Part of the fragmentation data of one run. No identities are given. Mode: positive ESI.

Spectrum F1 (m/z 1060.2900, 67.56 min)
#MZ,Rel. Int.
149.044,100
150.043,25
151.041,39
167.054,25
221.083,79
222.083,44
223.079,38
225.041,48
226.042,22
227.038,33
239.094,35
241.090,25
281.049,44
282.051,26
283.046,43
287.005,31
299.060,45
300.061,38
301.057,59
343.012,31
355.066,43
356.070,43
357.065,92
358.066,44
359.058,29
360.029,23
361.024,50
417.032,31

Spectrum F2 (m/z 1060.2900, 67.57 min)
#MZ,Rel. Int.
266.992,11
269.036,17
281.025,33
282.067,28
283.045,41
284.040,20
285.106,9
342.039,10
343.059,19
345.076,9
355.124,51
356.075,51
357.094,100
358.086,59
359.071,42
360.059,15
429.119,13
430.129,23
431.096,41
432.148,35
433.145,32
434.145,10
504.141,12
505.149,30
506.122,27
507.140,30
508.183,10
1043.399,24

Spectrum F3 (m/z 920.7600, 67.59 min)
#MZ,Rel. Int.
311.254,4
312.273,6
573.590,24
574.590,69
575.568,63
576.606,3
577.624,3
591.586,3
597.563,5
598.576,14
599.588,17
600.620,6
601.571,5
619.612,6
620.624,3
621.565,5
622.567,7
623.611,10
624.638,3
625.599,4
647.599,3
648.608,11
649.644,16
835.678,2
885.857,8
902.726,3
903.808,100
904.618,3

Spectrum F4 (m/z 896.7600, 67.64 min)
#MZ,Rel. Int.
596.524,2
597.577,8
598.595,17
599.581,23
600.568,15
601.609,15
838.798,2
861.827,6
878.877,13
879.820,100
880.573,4

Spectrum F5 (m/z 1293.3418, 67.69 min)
#MZ,Rel. Int.
141.919,4
141.955,4
237.078,100
238.078,19
239.075,10
273.294,4
294.728,5
325.035,5
344.332,4
415.671,4
430.126,4
869.264,4
957.966,4
964.452,5
1023.864,4
1145.652,5
1158.432,7
1185.174,6

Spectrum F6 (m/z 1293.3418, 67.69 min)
#MZ,Rel. Int.
281.048,40
311.124,84
312.188,34
326.159,27
326.967,31
341.037,42
342.228,28
355.142,94
356.048,26
357.057,32
371.119,66
385.240,42
429.122,87
430.232,45
431.287,36
459.299,28
504.166,44
535.186,26
609.263,50
683.264,49
757.342,33
830.372,28
831.360,32
977.251,28
979.331,64
1260.462,26
1262.343,100
1276.167,44

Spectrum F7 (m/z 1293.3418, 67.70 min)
#MZ,Rel. Int.
120.884,4
141.143,4
223.062,12
237.078,100
238.079,20
248.992,5
288.895,5
328.121,5
573.112,4
612.014,5
669.256,5
746.847,4
775.004,4
868.203,5
953.726,5
1184.538,6
1196.909,5
1230.373,5

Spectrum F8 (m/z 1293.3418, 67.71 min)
#MZ,Rel. Int.
281.043,27
311.209,78
312.051,13
341.031,47
355.108,100
356.345,15
371.190,43
385.181,24
386.147,31
429.142,47
430.119,24
445.252,33
503.131,27
533.221,30
607.366,21
608.352,32
682.275,23
755.731,32
756.357,30
830.320,23
904.359,14
977.067,28
978.240,88
1244.144,22
1260.389,25
1261.353,34
1275.628,20
1276.304,14

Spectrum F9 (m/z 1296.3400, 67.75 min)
#MZ,Rel. Int.
311.178,47
312.251,76
313.046,36
343.148,59
355.126,59
356.015,31
357.301,32
373.344,42
385.079,48
445.267,27
459.098,24
505.127,32
533.539,26
534.268,31
608.252,40
611.283,25
684.304,64
759.174,46
832.258,27
906.418,32
907.548,59
979.420,43
981.422,36
1096.238,39
1182.077,23
1236.435,38
1263.426,100
1278.430,50

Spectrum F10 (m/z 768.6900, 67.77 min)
#MZ,Rel. Int.
465.376,4
466.454,9
467.428,27
468.428,45
469.435,40
493.436,28
494.465,89
495.456,100
496.480,26
497.461,28
521.519,10
522.514,34
523.508,44
524.499,11
525.604,13
549.611,5
550.549,22
551.529,30
577.541,11
578.602,52
579.586,100
606.576,5
607.588,11
627.559,76
709.633,11
725.601,4
750.644,8
751.722,33

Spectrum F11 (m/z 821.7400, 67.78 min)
#MZ,Rel. Int.
519.618,4
520.534,13
521.500,19
522.535,23
523.555,24
524.514,13
547.587,16
548.574,65
549.594,100
550.583,78
551.596,4
565.643,4
573.620,3
574.622,11
575.582,26
576.586,23
577.603,12
578.612,11
602.656,4
603.639,7
604.627,7
761.724,4
762.702,12
785.819,3
786.816,5
803.074,5
803.878,30
804.814,57

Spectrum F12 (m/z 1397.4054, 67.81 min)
#MZ,Rel. Int.
371.092,8
607.243,16
761.489,13
904.497,5
1051.448,7
1052.414,23
1126.277,29
1153.297,8
1337.712,10
1346.876,30
1347.486,21
1348.565,100

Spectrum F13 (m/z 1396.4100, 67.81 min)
#MZ,Rel. Int.
375.197,8
854.217,6
1125.730,19
1336.142,8
1347.410,100

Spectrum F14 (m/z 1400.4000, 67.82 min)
#MZ,Rel. Int.
312.116,9
373.182,6
460.217,10
524.202,16
835.822,4
905.058,5
979.308,5
1052.359,12
1128.106,4
1349.408,17
1351.482,100

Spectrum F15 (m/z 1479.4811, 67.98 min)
#MZ,Rel. Int.
501.314,21
601.639,10
603.720,8
801.950,38
851.740,10
859.713,7
875.729,24
877.684,100
878.667,90
879.640,17
903.760,69
929.896,14
951.901,7
974.154,13
1154.321,39
1180.405,25
1246.380,18
1358.251,35
1371.329,20
1421.184,12
1462.436,90

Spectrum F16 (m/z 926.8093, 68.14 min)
#MZ,Rel. Int.
595.540,1
596.535,1
599.627,1
600.630,1
620.697,1
621.567,8
622.549,15
623.555,2
624.581,4
643.565,2
644.538,3
645.557,11
646.556,24
647.576,1
648.534,2
670.613,1
671.674,1
672.599,2
908.956,1
909.887,1
926.804,100

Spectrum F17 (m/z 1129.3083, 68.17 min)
#MZ,Rel. Int.
149.044,91
167.054,16
221.083,94
222.084,17
223.079,16
225.041,67
226.040,12
239.093,53
240.093,14
281.049,59
282.050,13
283.046,12
285.008,48
286.008,13
299.060,68
300.060,18
301.057,16
341.016,41
342.016,17
344.974,13
355.067,100
356.069,32
357.065,31
359.027,65
360.027,25
361.023,14
415.034,21
429.088,16

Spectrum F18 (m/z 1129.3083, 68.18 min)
#MZ,Rel. Int.
149.044,83
150.043,8
167.055,15
221.083,100
222.084,22
225.042,71
226.041,14
239.093,39
240.094,11
281.050,58
282.050,22
285.008,45
286.008,9
299.060,78
300.061,25
341.016,50
342.016,16
344.975,15
355.068,95
356.069,46
359.026,90
360.027,38
400.983,12
415.036,19
416.035,15
418.988,7
429.086,16
430.087,9

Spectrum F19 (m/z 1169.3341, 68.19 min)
#MZ,Rel. Int.
447.364,11
531.439,16
572.829,19
574.393,14
723.528,11
782.614,16
783.793,18
797.699,31
836.498,39
839.780,15
884.178,12
885.945,18
895.578,11
1021.304,17
1039.183,21
1052.185,22
1053.075,10
1056.316,16
1058.873,15
1070.383,18
1075.723,12
1110.318,19
1112.064,28
1128.248,10
1134.211,16
1135.306,22
1152.257,100
1153.275,39

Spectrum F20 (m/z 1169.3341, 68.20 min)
#MZ,Rel. Int.
525.543,14
603.748,16
659.692,18
775.028,13
778.819,12
779.877,22
793.839,19
820.873,14
824.031,13
888.871,15
894.773,12
957.123,16
1011.382,13
1025.146,13
1055.365,12
1065.036,18
1073.452,17
1078.089,18
1092.131,14
1095.854,22
1109.425,34
1111.100,31
1133.167,35
1134.289,27
1150.651,25
1151.406,57
1152.314,100
1155.270,12

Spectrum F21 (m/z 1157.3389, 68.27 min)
#MZ,Rel. Int.
281.143,20
321.293,20
353.253,22
355.104,100
428.991,22
431.186,20
553.481,39
577.113,31
643.400,28
784.548,22
843.729,26
903.398,25
936.013,24
974.757,25
983.207,41
997.399,26
1070.109,25
1085.287,32
1095.323,28
1097.708,20
1101.007,44
1112.220,44
1113.144,35
1122.327,21
1128.932,19
1132.332,34
1140.029,30
1141.218,97

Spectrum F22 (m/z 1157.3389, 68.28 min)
#MZ,Rel. Int.
355.124,38
430.161,21
533.454,20
554.450,15
603.516,14
713.952,26
781.604,15
798.595,20
800.206,14
825.964,23
837.862,21
890.380,20
907.782,30
926.059,19
928.701,16
982.380,18
1007.886,20
1026.309,16
1057.116,21
1063.253,18
1076.163,16
1083.134,22
1096.285,18
1097.233,16
1101.894,23
1123.301,26
1138.852,100
1139.978,94

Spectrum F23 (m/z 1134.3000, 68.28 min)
#MZ,Rel. Int.
267.115,13
268.971,14
281.075,39
282.186,27
283.051,38
284.042,11
327.982,11
341.078,18
342.059,27
343.035,27
343.988,20
355.083,54
356.068,49
357.085,95
358.073,47
359.080,41
429.174,37
430.098,38
431.077,100
432.087,55
433.100,54
434.207,13
504.232,13
505.171,36
506.194,18
507.237,23
1116.122,15
1117.378,19

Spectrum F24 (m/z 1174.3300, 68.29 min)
#MZ,Rel. Int.
429.089,40
504.196,16
560.688,21
577.850,21
630.352,15
781.968,26
785.128,40
851.918,27
885.335,31
906.112,23
914.963,14
922.883,36
929.547,21
965.208,20
993.042,27
1041.061,23
1043.871,44
1054.016,15
1065.214,23
1080.111,27
1084.403,71
1092.628,41
1115.482,33
1125.477,88
1138.604,100
1143.888,32
1156.723,44
1157.404,21

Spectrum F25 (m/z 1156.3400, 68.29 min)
#MZ,Rel. Int.
251.171,7
281.101,15
355.124,19
409.233,7
429.380,19
506.511,14
573.548,6
823.908,7
856.692,6
871.817,8
904.046,7
970.178,11
1015.866,6
1019.629,7
1024.048,19
1082.342,7
1090.835,9
1096.394,22
1097.936,6
1098.958,8
1111.295,7
1113.292,6
1118.760,15
1120.463,15
1121.096,18
1126.806,10
1138.082,100
1139.179,40

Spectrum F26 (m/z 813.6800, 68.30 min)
#MZ,Rel. Int.
184.006,100
628.593,17
753.647,5
754.650,2
794.750,2
795.772,26

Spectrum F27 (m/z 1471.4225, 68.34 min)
#MZ,Rel. Int.
464.434,3
599.800,6
873.554,21
898.793,3
979.340,7
1127.312,3
1169.967,4
1201.305,4
1273.406,3
1415.935,4
1422.720,14
1423.453,100
1424.115,2
1440.258,4

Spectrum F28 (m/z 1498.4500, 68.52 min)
#MZ,Rel. Int.
312.014,5
599.521,16
600.406,7
601.854,9
625.437,8
691.689,4
791.626,9
795.135,19
872.556,8
873.423,7
874.038,3
874.807,3
879.571,11
884.131,14
897.617,100
898.832,24
899.658,35
1083.438,8
1207.813,15
1217.907,13
1281.082,12
1292.499,13
1321.934,9
1330.958,9
1337.981,5
1396.340,17
1421.663,9

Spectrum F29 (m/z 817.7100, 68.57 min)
#MZ,Rel. Int.
184.014,100
184.996,13
185.956,3
798.811,10
799.791,16

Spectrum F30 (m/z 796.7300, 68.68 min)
#MZ,Rel. Int.
495.513,10
496.505,26
497.491,22
521.550,21
522.566,65
523.548,83
524.573,48
525.562,43
549.572,21
550.588,81
551.580,100
552.546,4
553.534,3
577.645,5
578.630,14
579.598,24
655.649,7
737.609,3
778.911,4
779.797,23

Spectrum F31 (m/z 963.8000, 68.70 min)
#MZ,Rel. Int.
313.293,5
599.560,7
601.656,11
602.573,15
617.707,6
618.790,7
635.632,16
640.432,11
641.536,9
642.584,6
659.692,7
664.577,6
665.805,6
666.682,7
669.719,5
679.603,6
682.546,5
690.637,5
693.607,15
707.616,8
828.682,4
889.909,4
903.793,10
904.767,9
928.847,28
936.091,5
945.946,54
946.890,100

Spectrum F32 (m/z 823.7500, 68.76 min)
#MZ,Rel. Int.
521.541,8
522.539,32
523.541,52
524.517,31
525.510,5
526.650,2
547.558,6
548.552,26
549.571,62
550.571,97
551.553,100
552.544,68
553.416,3
567.510,3
573.626,3
575.575,4
576.594,21
577.568,36
578.589,31
579.560,6
580.537,3
604.591,2
605.607,7
606.604,7
763.722,2
764.766,18
805.754,26
806.809,45

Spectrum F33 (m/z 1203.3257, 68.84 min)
#MZ,Rel. Int.
149.044,93
167.054,15
221.083,100
222.083,15
225.041,78
226.041,13
239.093,41
240.095,10
266.997,8
281.049,66
282.049,16
285.008,40
286.008,8
299.060,77
300.060,23
341.016,47
342.017,15
344.974,16
345.977,7
355.067,76
356.068,29
359.026,67
360.027,26
400.983,11
415.033,21
416.036,14
429.087,13
430.087,7

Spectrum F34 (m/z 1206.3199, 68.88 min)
#MZ,Rel. Int.
267.061,24
281.114,56
282.043,51
283.007,49
327.044,15
328.985,12
341.015,56
342.089,33
343.101,42
344.045,14
355.182,74
356.097,49
357.135,53
358.152,20
429.194,83
430.159,75
431.055,100
432.196,45
433.190,49
503.215,17
504.150,45
505.094,79
506.350,18
507.356,14
1172.620,31
1173.340,17
1188.566,18
1189.441,21

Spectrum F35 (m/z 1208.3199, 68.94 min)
#MZ,Rel. Int.
280.955,25
282.111,36
283.068,48
284.023,19
326.974,30
341.083,27
341.996,26
343.016,39
345.074,21
355.057,50
356.079,38
357.017,80
358.107,53
359.127,32
429.110,44
430.156,59
431.045,100
432.151,49
433.058,33
434.135,19
504.159,23
505.096,46
506.198,41
507.130,49
1174.750,18
1175.419,23
1190.538,17
1191.360,31

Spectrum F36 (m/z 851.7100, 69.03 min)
#MZ,Rel. Int.
547.542,5
549.560,10
550.620,3
551.591,4
552.601,4
553.537,3
569.548,49
571.568,78
572.528,3
573.557,8
575.602,12
576.585,4
577.594,6
578.619,5
579.688,4
595.565,86
596.461,2
597.566,100
598.500,3
601.640,4
623.580,49
625.568,3
792.753,3
833.892,4
834.834,6

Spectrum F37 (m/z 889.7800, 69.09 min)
#MZ,Rel. Int.
549.532,5
573.637,9
574.572,12
575.621,12
576.577,32
577.817,6
578.671,4
589.623,20
590.603,42
591.617,11
592.654,36
601.606,5
602.651,12
607.645,5
609.489,10
611.688,6
615.630,4
616.623,27
617.585,16
618.618,42
620.628,4
633.618,7
829.786,7
831.922,5
854.932,54
870.750,6
871.963,22
872.872,100

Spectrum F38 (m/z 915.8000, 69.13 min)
#MZ,Rel. Int.
574.649,5
576.661,3
585.750,4
599.732,5
600.705,11
601.639,11
602.663,23
603.671,4
604.705,4
615.630,17
616.557,29
617.686,21
618.753,30
635.628,5
637.666,4
659.535,4
660.592,4
783.787,6
798.672,3
855.883,17
856.873,5
870.856,3
880.133,5
880.950,28
897.222,7
897.962,26
898.810,100
899.638,5

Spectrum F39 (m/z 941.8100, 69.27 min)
#MZ,Rel. Int.
475.444,6
551.596,6
575.918,9
597.505,6
601.746,11
603.601,8
609.616,7
616.741,12
625.646,14
637.617,6
643.495,20
657.698,8
659.433,10
661.673,30
671.677,19
673.681,13
685.699,38
854.087,14
871.947,7
881.593,19
882.842,26
883.747,14
886.051,7
898.997,8
900.144,15
906.021,7
923.927,100
924.972,8

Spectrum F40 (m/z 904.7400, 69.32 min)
#MZ,Rel. Int.
597.664,4
599.655,5
601.679,8
602.671,3
621.666,70
622.688,27
623.649,100
624.609,34
625.598,8
626.630,2
647.634,6

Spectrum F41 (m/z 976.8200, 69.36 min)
#MZ,Rel. Int.
340.284,2
602.625,4
603.599,3
625.598,4
626.606,8
627.594,11
628.631,9
629.620,9
630.597,4
631.684,3
649.580,2
652.694,4
653.623,9
654.620,20
655.631,21
676.605,7
677.613,9
679.690,2
702.650,4
703.634,6
941.961,6
959.874,100

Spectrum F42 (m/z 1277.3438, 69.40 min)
#MZ,Rel. Int.
265.032,6
267.021,9
281.043,47
282.070,13
283.114,9
325.044,13
326.097,5
327.096,11
327.996,5
341.021,35
342.059,14
343.163,8
355.051,100
356.122,42
357.051,24
369.256,5
371.171,4
415.050,8
416.035,4
429.087,88
430.073,30
431.131,29
503.093,38
504.138,35
505.151,29
577.227,5
1245.254,18
1261.302,9

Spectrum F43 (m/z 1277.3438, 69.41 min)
#MZ,Rel. Int.
265.053,4
266.040,2
266.997,5
280.994,45
282.064,10
296.118,3
324.952,15
325.960,5
327.006,10
328.002,4
341.007,38
341.995,17
355.085,79
356.041,35
369.117,7
415.106,6
416.101,8
429.088,100
430.105,53
503.115,54
504.088,28
577.148,8
652.092,3
1022.146,5
1243.698,10
1244.360,7
1259.512,3
1260.456,4

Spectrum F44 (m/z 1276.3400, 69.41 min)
#MZ,Rel. Int.
265.046,4
266.947,9
281.018,37
295.109,3
324.935,11
327.021,7
340.989,36
355.064,100
369.106,4
415.087,9
429.040,95
502.126,2
503.117,61
577.121,7
651.090,2
1021.216,3
1242.597,6
1243.295,7
1259.413,5

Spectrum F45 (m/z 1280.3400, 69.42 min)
#MZ,Rel. Int.
281.037,60
282.075,26
283.093,35
325.076,13
327.026,24
341.039,41
342.071,40
343.077,35
344.078,13
355.072,100
356.162,76
357.095,79
358.131,30
417.007,15
429.102,76
430.107,74
431.125,85
432.090,34
433.121,12
503.133,37
504.180,43
505.131,73
506.132,26
507.257,10
579.211,10
1247.363,27
1262.540,10
1263.489,16

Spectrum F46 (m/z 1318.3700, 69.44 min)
#MZ,Rel. Int.
708.319,24
747.494,18
884.995,12
910.764,20
937.548,36
1032.084,12
1037.017,100
1037.967,23
1064.048,55
1091.003,36
1141.626,36
1156.888,71
1235.223,65
1244.172,28
1245.400,64
1256.213,58
1301.430,76
1302.480,55

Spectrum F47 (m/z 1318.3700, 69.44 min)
#MZ,Rel. Int.
534.396,50
603.836,57
610.510,10
684.688,12
743.677,30
776.885,43
811.542,45
1032.052,40
1165.515,14
1184.629,32
1204.297,45
1216.152,38
1300.216,100
1301.218,40

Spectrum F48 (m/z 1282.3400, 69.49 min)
#MZ,Rel. Int.
267.031,13
281.053,36
282.036,29
283.026,38
284.029,16
327.058,32
329.072,12
341.028,32
342.065,32
342.986,44
343.984,25
355.096,67
356.014,70
357.032,100
358.081,55
359.093,42
429.098,54
430.170,38
431.164,87
432.136,58
433.051,38
503.022,15
504.121,36
505.204,53
506.130,57
507.251,23
1249.207,35
1265.432,20

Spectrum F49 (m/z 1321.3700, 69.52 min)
#MZ,Rel. Int.
326.094,16
393.353,8
478.471,16
563.043,14
587.360,4
624.653,14
684.732,11
738.707,6
763.798,4
769.673,17
799.386,5
859.481,13
880.822,23
908.827,5
993.436,24
1067.812,31
1076.071,13
1118.404,13
1183.078,8
1234.327,15
1244.378,4
1261.448,11
1267.670,16
1285.413,24
1286.998,24
1294.744,16
1303.393,100
1304.524,40

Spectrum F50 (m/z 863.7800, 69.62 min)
#MZ,Rel. Int.
313.331,11
507.446,10
525.543,17
533.499,16
543.509,9
551.528,26
562.537,17
563.550,34
564.571,44
565.593,44
566.583,35
569.626,10
575.562,14
576.592,29
577.584,37
578.562,30
579.553,10
588.568,20
589.595,43
590.584,46
591.562,15
592.561,15
602.612,11
603.597,27
604.583,31
828.793,19
845.743,21
846.840,100

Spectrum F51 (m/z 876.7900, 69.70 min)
#MZ,Rel. Int.
553.566,3
554.492,4
555.590,2
573.541,2
575.608,31
576.571,97
577.559,100
578.580,6
579.574,4
601.611,3
602.611,7
603.604,22
604.585,50
605.587,57
606.317,2
621.571,2
841.772,3
858.851,8
859.835,50

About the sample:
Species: Mus musculus
Mass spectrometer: LTQ Orbitrap Velos
Time: 7 days
Material: lung
Method: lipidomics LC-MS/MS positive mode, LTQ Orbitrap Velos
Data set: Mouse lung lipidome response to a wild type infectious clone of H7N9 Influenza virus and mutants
